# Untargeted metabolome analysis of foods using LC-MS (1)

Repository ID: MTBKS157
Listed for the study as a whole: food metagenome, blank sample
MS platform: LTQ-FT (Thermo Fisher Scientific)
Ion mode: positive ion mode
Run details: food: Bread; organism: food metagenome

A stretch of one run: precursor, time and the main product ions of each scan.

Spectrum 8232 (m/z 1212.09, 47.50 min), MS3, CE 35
339.1726 8
703.1534 16
807.3575 33
974.3783 11
1041.4257 5
1062.3489 18
1126.5857 9
1127.7070 15
1150.6448 11
1155.4294 100
1172.5105 67
1176.3689 5
1177.1823 33
1179.9960 12
1185.6431 76
1187.8887 60
1198.9602 37
1200.3717 77

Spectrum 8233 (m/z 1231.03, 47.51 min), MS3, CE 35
992.0409 41
1174.9484 100

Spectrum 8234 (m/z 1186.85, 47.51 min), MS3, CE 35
725.5870 46
828.2162 18
987.2759 62
1005.6097 12
1054.8540 100
1062.6921 18
1091.9255 83

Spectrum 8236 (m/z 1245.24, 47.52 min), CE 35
990.5231 30
1174.1594 24
1175.8357 20
1178.1410 22
1179.6348 21
1180.5663 22
1181.2556 15
1182.5461 53
1183.5552 21
1186.3831 24
1187.0723 58
1193.0193 30
1206.9021 46
1207.8300 26
1208.4568 17
1211.8124 100
1215.7672 27
1216.7461 40
1224.7336 28
1226.9976 56
1229.2043 27
1231.4070 83

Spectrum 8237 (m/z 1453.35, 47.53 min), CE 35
686.2546 15
739.2106 57
856.4888 19
918.9147 63
945.3744 28
1150.6250 25
1208.7157 46
1369.9739 22
1424.0026 44
1435.4299 100
1436.3134 21

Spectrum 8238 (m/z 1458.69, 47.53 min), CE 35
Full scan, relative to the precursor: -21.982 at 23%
644.2780 42
717.1914 23
975.6274 22
1036.5784 31
1068.5432 14
1329.9128 100
1406.9763 35
1423.5428 32
1436.6649 69

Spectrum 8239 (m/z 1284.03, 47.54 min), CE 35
619.5006 31
656.4299 19
693.3158 26
976.7412 19
1013.4917 46
1058.8759 11
1068.8250 11
1081.5930 14
1091.3257 17
1139.9219 12
1146.2222 45
1169.5852 38
1215.8523 37
1219.1871 23
1220.4515 40
1222.8885 69
1223.6827 26
1248.1351 12
1249.4966 9
1265.6741 18
1266.8845 21
1268.3054 100

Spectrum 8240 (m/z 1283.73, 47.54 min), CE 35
584.4983 14
833.4960 9
895.4954 22
897.8781 19
913.4170 6
973.6425 13
989.2683 40
1078.7058 32
1084.6013 18
1093.7227 15
1120.5830 8
1147.5676 18
1148.9077 29
1154.7201 27
1172.9784 100
1179.4240 12
1198.4945 23
1248.5281 7
1255.7683 39
1265.4232 41
1266.7037 10
1267.3629 82

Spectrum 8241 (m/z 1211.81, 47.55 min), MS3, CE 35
577.5632 8
595.5599 50
903.5607 12
1061.7268 7
1126.2136 70
1148.5609 100

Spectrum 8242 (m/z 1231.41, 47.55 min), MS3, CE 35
758.4163 4
810.1763 30
873.7145 10
973.7479 10
1003.0331 15
1042.0115 17
1081.4985 12
1142.3442 16
1177.9104 34
1211.6980 100
1215.0481 26

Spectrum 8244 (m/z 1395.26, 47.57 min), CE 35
414.8040 23
1169.8589 17
1266.3376 36
1376.6682 100

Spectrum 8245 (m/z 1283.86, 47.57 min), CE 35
566.4520 6
613.2756 10
667.9535 9
745.1751 20
764.8035 16
814.4714 5
826.4780 10
929.4629 5
970.5464 34
1023.5555 5
1068.6823 28
1120.3484 28
1122.9127 7
1125.7853 22
1127.1570 7
1137.6425 11
1155.7864 8
1197.4963 17
1255.7073 15
1265.5801 20
1266.3401 100
